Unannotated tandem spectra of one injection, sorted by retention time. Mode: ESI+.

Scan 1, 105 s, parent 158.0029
Top: 125.0024. High: 97.0076, 106.9919. Mid: 128.9506, 135.9453, 146.9612, 153.9559. Low: 78.9972, 90.9477, 125.9609.

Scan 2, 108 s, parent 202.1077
Top: 84.0445, 128.0706, 202.1070. High: 75.0443, 83.0493, 98.0601, 111.0440, 126.0550, 140.0707, 142.0863.

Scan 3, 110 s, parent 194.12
Top: 194.1175. High: 89.0598, 135.0440. Low: 107.0491, 107.0703, 133.0859, 136.0476, 170.9735, 176.0702, 177.1026.

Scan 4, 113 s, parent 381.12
Top: 364.1043, 381.1228. High: 317.1081, 335.1215, 336.1111, 363.1179, 365.1347. Mid: 318.0990, 345.1051, 346.0963.

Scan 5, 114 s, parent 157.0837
Top: 125.0025. High: 97.0077, 106.9920. Mid: 157.0838. Low: 78.9972.

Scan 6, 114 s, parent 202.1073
Top: 128.0706, 202.1072. High: 83.0491, 84.0445, 86.0965, 98.0600, 111.0442, 126.0549, 132.1017, 142.0863.

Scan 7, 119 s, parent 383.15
Top: 365.1370, 366.1167. High: 201.0909, 319.1220, 320.1150, 347.1176, 348.1076, 365.0943, 366.1562, 367.1019.

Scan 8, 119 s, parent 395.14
Top: 378.1219, 395.1373. High: 138.0547, 332.1162, 350.1272, 360.1146, 377.1325, 379.1082. Mid: 351.1543, 359.1152.

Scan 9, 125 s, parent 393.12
Top: 393.1224. High: 376.1021. Mid: 138.0551, 329.1069, 330.0987, 349.1411, 375.1155, 376.1518, 377.1323. Low: 347.1201.

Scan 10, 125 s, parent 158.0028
Top: 125.0025. High: 97.0076, 106.9920. Mid: 128.9507, 135.9453, 146.9613, 153.9559. Low: 78.9972, 90.9477, 125.9609.

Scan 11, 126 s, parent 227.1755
Top: 227.1756. Mid: 96.0808, 114.0913, 209.1649. Low: 79.0543, 97.0648, 97.0839, 113.1072, 163.9401, 210.1682.

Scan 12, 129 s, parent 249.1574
Top: 249.1571. Low: 203.9390, 204.1021, 208.9434, 226.9538, 227.0858, 231.1135, 231.1495, 232.0954, 232.1335.

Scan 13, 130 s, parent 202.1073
Top: 128.0706. High: 110.0602, 111.0439, 125.0596, 142.0862, 202.1087. Mid: 83.0493, 84.0445, 124.0755, 170.0812.

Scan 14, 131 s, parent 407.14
Top: 407.1414. High: 390.1183. Mid: 361.1379, 372.1113, 389.0868, 389.1283, 390.1665. Low: 126.0549, 373.1002, 391.1121.

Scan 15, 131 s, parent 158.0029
Top: 125.0025. High: 97.0076, 106.9919. Mid: 128.9507, 135.9454, 146.9613. Low: 78.9972, 90.9477, 125.9609, 153.9559.

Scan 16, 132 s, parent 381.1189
Top: 363.1154, 364.1019, 381.1204. High: 176.0922, 318.0972, 335.1183, 336.1100, 346.0907, 364.1453, 365.1315.

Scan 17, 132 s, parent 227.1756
Top: 227.1756. Mid: 96.0808, 114.0914, 209.1648. Low: 79.0544, 97.0840, 113.1073, 115.0753, 115.0947, 210.1681.

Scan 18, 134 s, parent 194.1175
Top: 194.1176. High: 135.0440. Low: 89.0597, 107.0489, 136.0476, 149.0596, 150.0916, 163.0860, 176.1069, 177.1006.

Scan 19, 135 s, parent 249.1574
Top: 249.1573. Low: 95.0490, 203.9382, 204.1023, 226.9539, 227.0861, 231.1146, 231.1493, 232.0965, 232.1335.

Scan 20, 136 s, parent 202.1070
Top: 128.0706. High: 142.0864, 202.1070. Mid: 83.0493, 84.0446, 86.0603, 110.0602, 111.0441, 125.0597, 126.0554.

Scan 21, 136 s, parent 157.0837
Top: 125.0025. High: 97.0077, 106.9920. Mid: 157.0839. Low: 78.9972, 115.0466, 148.0186.

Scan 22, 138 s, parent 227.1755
Top: 227.1755. High: 114.0914. Mid: 96.0808, 209.1649. Low: 79.0544, 97.0841, 113.1073, 115.0754, 115.0947, 210.1680.

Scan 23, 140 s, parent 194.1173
Top: 194.1178. High: 135.0440. Low: 89.0596, 107.0492, 136.0474, 136.0760, 149.0595, 150.0915, 176.1069, 177.1010.

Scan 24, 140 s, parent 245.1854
Top: 114.0914, 228.1594, 245.1859. Mid: 86.0964, 132.1018, 227.1754, 229.1628. Low: 96.0808, 100.0758, 125.0596.

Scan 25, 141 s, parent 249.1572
Top: 249.1571. Low: 136.0733, 203.9386, 204.1016, 226.9539, 227.0861, 231.1141, 231.1489, 232.0967, 232.1322.

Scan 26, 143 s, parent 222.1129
Top: 222.1131. Mid: 107.0854, 116.0707, 117.0546, 119.0492, 121.0648, 163.0392, 178.1229, 199.9961, 204.1016.

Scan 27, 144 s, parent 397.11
Top: 363.1077, 379.1024, 380.1009, 380.1422, 397.1151. High: 114.0912, 333.0986, 335.1157, 362.1306, 381.1201.

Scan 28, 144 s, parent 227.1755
Top: 227.1755. High: 114.0914. Mid: 96.0808, 209.1649. Low: 79.0544, 97.0841, 100.1120, 113.1073, 115.0947, 210.1682.

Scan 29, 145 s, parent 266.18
Top: 249.1240. High: 198.1120, 204.1018, 221.1308, 222.1120, 248.1277, 249.0906, 250.1066. Mid: 124.0759, 235.1450.

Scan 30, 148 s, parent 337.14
Top: 337.1383. High: 319.1280, 320.1144. Mid: 274.1084, 291.1310, 292.1193, 293.1487, 302.1022, 320.1499. Low: 232.0971.

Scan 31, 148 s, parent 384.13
Top: 321.0993, 349.0897, 367.0992. High: 275.0908, 303.0865, 303.1222, 331.1174, 349.1379, 366.1196, 367.1449.

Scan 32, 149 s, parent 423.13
Top: 423.1296. High: 114.0915, 405.1252, 406.1151, 406.1654. Mid: 360.1099, 387.1110, 388.1456, 389.1271, 407.1416.

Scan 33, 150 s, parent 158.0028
Top: 125.0025. High: 97.0076, 106.9919. Mid: 114.0913, 128.9507, 135.9453, 146.9613. Low: 78.9972, 115.0466, 153.9559.

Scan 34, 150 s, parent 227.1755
Top: 227.1755. High: 100.1121, 114.0913. Mid: 96.0808, 209.1648. Low: 79.0545, 101.1153, 113.1073, 115.0947, 210.1681.

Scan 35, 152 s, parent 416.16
Top: 363.1059, 381.1189. High: 172.0967, 245.1503, 271.0966, 289.1059, 317.1020, 335.0764, 335.1120, 399.1302.

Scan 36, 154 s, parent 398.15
Top: 317.1021, 335.1138, 363.1081, 381.1202. High: 111.0442, 201.0911, 271.0966, 289.1064, 345.0969, 364.1042.

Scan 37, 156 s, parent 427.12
Top: 393.1190. High: 114.0916, 329.1011, 347.1131, 365.1240, 375.1043, 392.0995, 410.1022, 411.1300, 427.1137.

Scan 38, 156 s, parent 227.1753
Top: 100.1120. High: 227.1754. Mid: 114.0913, 209.1647. Low: 83.0856, 101.1153, 210.1681.

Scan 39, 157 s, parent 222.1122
Top: 222.1124. High: 117.0545. Mid: 119.0492, 163.0390, 163.0752, 176.1064, 176.9805, 178.1226, 199.9964, 204.1018.

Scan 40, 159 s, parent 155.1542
Top: 155.1543. High: 114.0914. Low: 83.0857, 95.0492, 95.0856, 97.0648, 113.9637, 115.0948, 131.9740, 138.0911.

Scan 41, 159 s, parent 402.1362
Top: 321.0970, 367.0992. High: 114.0915, 303.0851, 321.1326, 339.1047, 349.0937, 349.1265, 367.1461, 385.1065.

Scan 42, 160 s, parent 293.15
Top: 293.1498. Mid: 247.1446, 275.1389, 276.1234. Low: 157.0862, 233.0939, 248.0914, 249.1234, 275.1017, 276.0870.

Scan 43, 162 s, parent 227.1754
Top: 100.1120. High: 227.1754. Mid: 209.1648. Low: 83.0856, 101.1153, 210.1681.

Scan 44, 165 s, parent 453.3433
Top: 227.1757. High: 100.1121. Mid: 209.1651, 228.1787. Low: 101.1157, 210.1686, 417.1231, 418.1158, 436.1197, 447.3459.

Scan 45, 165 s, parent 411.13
Top: 377.1260, 393.1216, 411.1277. High: 249.1567, 348.1082, 359.1149, 375.1123, 376.1046, 394.1083, 395.1394.

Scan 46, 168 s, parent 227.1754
Top: 100.1121. High: 227.1756. Mid: 209.1649. Low: 83.0857, 101.1153, 210.1683.

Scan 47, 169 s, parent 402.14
Top: 321.0966, 349.0916, 367.0986. High: 275.0918, 303.0854, 303.1218, 339.1048, 349.1285, 367.1463, 385.1078.

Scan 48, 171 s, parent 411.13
Top: 377.1251, 393.1204, 394.1064, 395.1368. High: 331.1180, 348.1102, 349.1320, 359.1122, 375.1067, 394.1594.

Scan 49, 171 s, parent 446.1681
Top: 347.1122, 393.1190. High: 121.0649, 229.0864, 249.1572, 305.1031, 365.1235, 375.1076, 383.0929, 411.1324.

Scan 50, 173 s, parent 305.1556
Top: 305.1561. Low: 260.1302, 261.1237, 271.0797, 273.1245, 287.1023, 287.1369, 288.0902, 288.1282, 288.1609.

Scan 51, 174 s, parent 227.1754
Top: 100.1120. High: 227.1754. Mid: 209.1648. Low: 83.0857, 101.1153, 210.1682.

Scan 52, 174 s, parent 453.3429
Top: 227.1756. High: 100.1121. Mid: 209.1649, 228.1789. Low: 101.1154, 210.1682.

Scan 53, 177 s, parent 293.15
Top: 293.1496. Mid: 275.1381, 276.1233. Low: 124.0751, 248.1272, 258.1123, 261.1250, 262.1090, 275.1014, 276.0874.

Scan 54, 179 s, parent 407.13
Top: 389.1301, 390.1144. High: 111.0440, 121.0647, 343.1213, 344.1153, 361.1336, 362.1236, 390.1628, 391.1483.

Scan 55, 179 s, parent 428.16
Top: 347.1122, 393.1181. High: 301.1061, 305.1011, 329.1015, 333.0984, 365.1226, 375.1053, 394.1209, 411.1267.

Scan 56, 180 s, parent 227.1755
Top: 100.1121. High: 227.1755. Mid: 209.1648. Low: 83.0857, 101.1154, 210.1683.

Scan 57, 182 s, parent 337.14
Top: 337.1367. High: 319.1265, 320.1140. Mid: 274.1084, 291.1306, 292.1191, 293.1485, 302.1030, 305.1121, 320.1524.

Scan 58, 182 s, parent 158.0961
Top: 125.0025, 158.0965. High: 97.0076, 106.9919. Mid: 128.9507, 135.9453, 146.9613. Low: 78.9973, 125.9610, 153.9559.

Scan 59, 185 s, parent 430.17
Top: 331.1177, 349.1269, 377.1238, 395.0892. High: 303.1221, 349.0941, 359.1129, 367.0978, 395.1384, 430.1671.

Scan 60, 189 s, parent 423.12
Top: 423.1245. High: 359.1107, 389.1247, 405.1175, 406.1148, 406.1617. Mid: 227.1071, 361.1327, 405.1650, 407.1389.

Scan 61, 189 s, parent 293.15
Top: 293.1494. Mid: 248.1271, 275.1382, 276.1235. Low: 204.1024, 230.1185, 261.1230, 262.1061, 275.1019, 276.0870.

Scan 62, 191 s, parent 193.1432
Top: 135.0440. High: 117.0910. Mid: 148.0755, 176.0699. Low: 99.0805, 107.0490, 117.0545, 118.0943, 136.0755, 176.1062.

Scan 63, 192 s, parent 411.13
Top: 347.1135, 377.1225, 394.1143, 395.1358. High: 331.1181, 349.1317, 359.1126, 375.1070, 393.1185, 394.1565.

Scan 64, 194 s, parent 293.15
Top: 293.1492. Mid: 248.1270, 258.1123, 275.1377, 276.1231. Low: 206.1048, 230.1176, 247.1465, 262.1048, 276.0873.

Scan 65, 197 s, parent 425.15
Top: 345.1341, 391.1441, 407.1407, 408.1272, 409.1579. High: 255.1019, 362.1218, 363.1071, 373.1306, 390.1162.

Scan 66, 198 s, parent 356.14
Top: 293.1030, 321.0960, 321.1311, 339.1051, 339.1514. High: 247.0953, 275.0910, 275.1274, 303.1225, 338.1239.

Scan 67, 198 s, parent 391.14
Top: 149.0235. Mid: 150.0268, 167.0341. Low: 327.1248, 339.1078, 345.1365, 346.1346, 373.1319, 374.1274, 374.1690.

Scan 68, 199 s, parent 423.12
Top: 423.1230. High: 406.1586. Mid: 297.1118, 359.1112, 377.1253, 387.1546, 388.1442, 389.1220, 405.1161, 407.1361.

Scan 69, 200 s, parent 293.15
Top: 293.1497. High: 276.1230. Mid: 124.0756, 248.1273, 261.1234, 275.1385, 276.0869. Low: 258.1123, 262.1063, 275.1020.

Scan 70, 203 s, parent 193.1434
Top: 117.0910, 135.0440. Mid: 176.0703. Low: 99.0807, 107.0491, 117.0547, 118.0943, 148.0757, 176.1063, 193.1418.

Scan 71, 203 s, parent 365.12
Top: 365.1249. High: 347.1153, 348.1057, 348.1442. Mid: 213.0915, 301.1079, 319.1252, 320.1162, 347.1587, 349.1362.

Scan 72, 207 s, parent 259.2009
Top: 114.0914, 242.1750, 259.2016. High: 146.1176. Mid: 129.0909, 142.0323, 200.0487, 243.1786. Low: 96.0807, 214.1426.

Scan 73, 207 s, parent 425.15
Top: 425.1439. High: 361.1288, 362.1234, 373.1315, 389.1239, 391.0949, 391.1429, 407.1372, 408.1256, 409.1589.

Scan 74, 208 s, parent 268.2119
Top: 163.0753, 205.0858, 250.1434, 252.1215, 268.2146. High: 103.0756, 161.0960, 177.0912, 232.1332, 251.0878.

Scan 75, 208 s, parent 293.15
Top: 293.1492. High: 275.1385. Mid: 248.1270, 258.1125, 261.1228, 276.1228. Low: 124.0755, 230.1171, 233.1299, 247.1462.

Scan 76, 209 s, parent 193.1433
Top: 135.0439. High: 117.0910. Low: 91.0543, 99.0803, 107.0492, 133.1013, 148.0756, 150.0911, 176.0693, 176.1074.

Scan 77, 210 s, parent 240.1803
Top: 103.0754. Mid: 147.1016, 223.1542. Low: 89.0598, 104.0786, 133.0860, 148.1049.

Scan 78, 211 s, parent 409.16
Top: 391.1477, 392.1319. High: 257.1159, 345.1376, 346.1312, 364.1423, 373.1299, 374.1241, 375.1488, 393.1595.

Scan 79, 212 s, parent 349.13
Top: 349.1343. High: 331.1250. Mid: 156.0656, 157.1011, 188.0916, 303.1253, 304.1201, 332.1129, 332.1529, 333.1449.

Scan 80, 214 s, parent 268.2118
Top: 268.2124. High: 103.0754, 163.0754, 177.0911, 205.0855, 252.1221. Mid: 109.0649, 123.0804, 161.0960, 250.1075.

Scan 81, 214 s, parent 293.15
Top: 276.1223. High: 293.1493. Mid: 230.1175, 247.1446, 248.1268, 275.1385. Low: 202.1222, 216.1022, 258.1108, 261.1232.

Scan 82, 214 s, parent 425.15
Top: 345.1347, 361.1284, 373.1297, 391.1443, 408.1256, 409.1578. High: 362.1239, 390.1178, 391.1015, 407.1386.

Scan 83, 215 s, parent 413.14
Top: 361.1289, 379.1422. High: 287.1274, 315.1219, 333.0994, 333.1300, 351.1437, 378.1186, 379.0957, 396.1265.

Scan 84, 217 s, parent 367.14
Top: 367.1409. High: 303.1231, 304.1196, 322.1298, 331.1196, 349.1345, 350.1227. Mid: 215.1060, 335.1224, 351.1462.

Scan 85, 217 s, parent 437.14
Top: 437.1450. High: 419.1354, 420.1239. Mid: 211.1120, 357.1348, 375.1464, 391.1442, 403.1415, 420.1767, 421.1590.

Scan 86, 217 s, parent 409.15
Top: 409.1517. High: 345.1353, 375.1067, 391.1460, 392.1332. Mid: 285.1122, 327.1229, 346.1317, 374.1229, 393.1204.

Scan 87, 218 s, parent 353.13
Top: 353.1250. High: 201.0912, 289.1072, 290.1027, 308.1139, 319.1188, 335.1143, 336.1085, 336.1456, 337.1302.

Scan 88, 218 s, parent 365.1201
Top: 365.1232. High: 347.1166, 348.1053, 348.1468. Mid: 213.0906, 301.1073, 319.1204, 320.1131, 347.1582, 349.1324.

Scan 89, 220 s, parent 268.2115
Top: 268.2136. High: 103.0755, 163.0755, 177.0906, 191.0696, 205.0855, 223.0952, 252.1218. Mid: 117.0544, 175.0972.

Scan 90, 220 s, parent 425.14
Top: 391.1440, 425.1411. High: 227.1071, 327.1222, 343.1173, 345.1334, 361.1304, 363.1460, 373.1289, 407.1334.

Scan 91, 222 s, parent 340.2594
Top: 322.2486, 340.2596. High: 209.1649. Mid: 96.0808, 113.1073, 114.0914, 210.1682, 227.1755, 323.2519. Low: 226.1915.

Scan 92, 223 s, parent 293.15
Top: 293.1488. Mid: 124.0756, 230.1172, 247.1468, 248.1277, 261.1238, 262.1068, 275.1377, 276.0866, 276.1230.

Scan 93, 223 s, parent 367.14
Top: 367.1405. High: 215.1071, 243.1015, 303.1230, 333.1337, 349.1335, 350.1254, 351.1471. Mid: 322.1311, 335.1211.

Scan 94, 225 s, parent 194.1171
Top: 194.1175. High: 135.0440. Low: 107.0492, 121.0649, 135.0804, 136.0477, 149.0601, 149.0964, 150.0912, 176.1064.

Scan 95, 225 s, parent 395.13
Top: 395.1319. High: 331.1186, 361.1300, 377.1230, 378.1208, 378.1613, 379.1413. Mid: 243.1011, 315.1225, 359.1124.

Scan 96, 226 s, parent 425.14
Top: 391.1417, 425.1411. High: 327.1227, 345.1336, 362.1237, 363.1464, 373.1292, 407.1360, 408.1232, 409.1548.

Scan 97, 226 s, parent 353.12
Top: 353.1227. High: 201.0910, 289.1078, 308.1141, 319.1179, 335.1139, 336.1086, 336.1454, 337.1300. Mid: 215.1062.

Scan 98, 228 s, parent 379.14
Top: 379.1402. High: 361.1317, 362.1227. Mid: 210.0756, 269.1170, 315.1236, 333.1367, 334.1301, 343.1183, 362.1687.

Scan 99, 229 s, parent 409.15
Top: 409.1518. High: 345.1356, 391.1440, 392.1331. Mid: 285.1121, 327.1246, 346.1319, 373.1282, 374.1241, 375.1502.

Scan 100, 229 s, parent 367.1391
Top: 367.1413. High: 215.1068, 303.1235, 349.1345, 350.1227, 351.1459. Mid: 321.1351, 322.1299, 333.1342, 350.1643.

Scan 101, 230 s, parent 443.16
Top: 363.1460, 391.1409, 409.1122, 409.1591. High: 299.1282, 317.1379, 345.1324, 363.1037, 373.1288, 408.1345.

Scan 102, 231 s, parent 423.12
Top: 405.1650, 406.1508. High: 227.1063, 342.1374, 359.1140, 360.1474, 361.1311, 388.1407, 389.1225, 407.1306.

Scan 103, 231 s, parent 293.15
Top: 293.1487. High: 276.1229. Mid: 124.0756, 204.1380, 248.1273, 261.1233, 262.1064, 275.1351. Low: 206.1010, 276.0867.

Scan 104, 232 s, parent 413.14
Top: 379.1418. High: 287.1271, 315.1219, 333.0961, 333.1328, 351.1447, 361.1279, 379.0941, 396.1245, 397.1532.

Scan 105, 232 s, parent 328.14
Top: 265.1057, 293.1017, 293.1383, 311.1115. High: 159.0800, 205.0859, 219.1012, 247.0963, 310.1299, 328.1359.

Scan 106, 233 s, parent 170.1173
Top: 107.0856, 125.0961. High: 83.0857, 89.0710, 97.1012, 100.1121, 111.0805, 142.1465, 153.0911, 170.1176.

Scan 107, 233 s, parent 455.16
Top: 403.1426, 421.1560. High: 255.1015, 271.0961, 285.1121, 329.1385, 357.1330, 375.1022, 375.1469, 447.3479.

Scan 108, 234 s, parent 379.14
Top: 379.1394. High: 361.1307, 362.1217. Mid: 227.1075, 315.1237, 316.1190, 317.1422, 343.1197, 362.1672, 363.1477.

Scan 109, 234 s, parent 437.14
Top: 437.1406. Mid: 357.1320, 373.1298, 375.1471, 401.1252, 403.1399, 419.1342, 420.1201, 420.1788, 421.1573.

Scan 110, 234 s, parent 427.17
Top: 347.1124, 393.1166, 393.1564. High: 329.1386, 347.1496, 365.1206, 375.1037, 375.1466, 410.1461, 411.1188.

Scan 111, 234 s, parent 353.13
Top: 273.1699, 335.1129, 336.1085. High: 173.0960, 215.1073, 289.1076, 308.1134, 319.1181, 336.1457, 337.1298.

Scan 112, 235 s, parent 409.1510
Top: 409.1521. High: 375.1472, 391.1427, 392.1326. Mid: 285.1108, 327.1219, 345.1345, 373.1261, 375.1005, 393.1638.

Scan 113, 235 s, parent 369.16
Top: 335.1125, 353.1237. High: 245.1165, 287.1275, 289.1067, 305.1385, 307.1179, 317.1383, 334.1312, 352.1423.

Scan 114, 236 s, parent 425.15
Top: 345.1335, 391.1412, 409.1534. High: 299.1277, 327.1229, 361.1281, 363.1464, 373.1292, 407.1310, 408.1219.

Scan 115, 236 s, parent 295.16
Top: 295.1626. Mid: 250.1075, 277.1547, 278.1359. Low: 124.0756, 189.0907, 232.0964, 246.1113, 277.1048, 278.1033.

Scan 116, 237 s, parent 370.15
Top: 307.1175, 335.1120, 335.1493, 353.1247. High: 215.1063, 261.1113, 289.1069, 289.1428, 317.1016, 317.1387.

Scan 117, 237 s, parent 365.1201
Top: 365.1229. High: 347.1572, 348.1465. Mid: 227.1061, 273.1147, 301.1077, 320.1508, 333.1442, 347.1136, 349.1290.

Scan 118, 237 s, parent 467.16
Top: 95.0491, 239.1070, 297.1116, 387.1439, 405.1555, 415.1383, 432.1308, 433.1605, 447.3481, 449.1464.

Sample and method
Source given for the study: environmental samples
Mass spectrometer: Q Exactive
Preparation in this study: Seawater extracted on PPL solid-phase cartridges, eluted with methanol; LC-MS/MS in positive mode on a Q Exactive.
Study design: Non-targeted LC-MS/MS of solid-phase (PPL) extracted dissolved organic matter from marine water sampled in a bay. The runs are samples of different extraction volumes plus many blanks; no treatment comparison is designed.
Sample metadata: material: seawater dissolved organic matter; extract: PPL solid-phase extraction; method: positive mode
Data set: Marine DOM Hawaii K-Bay Survey
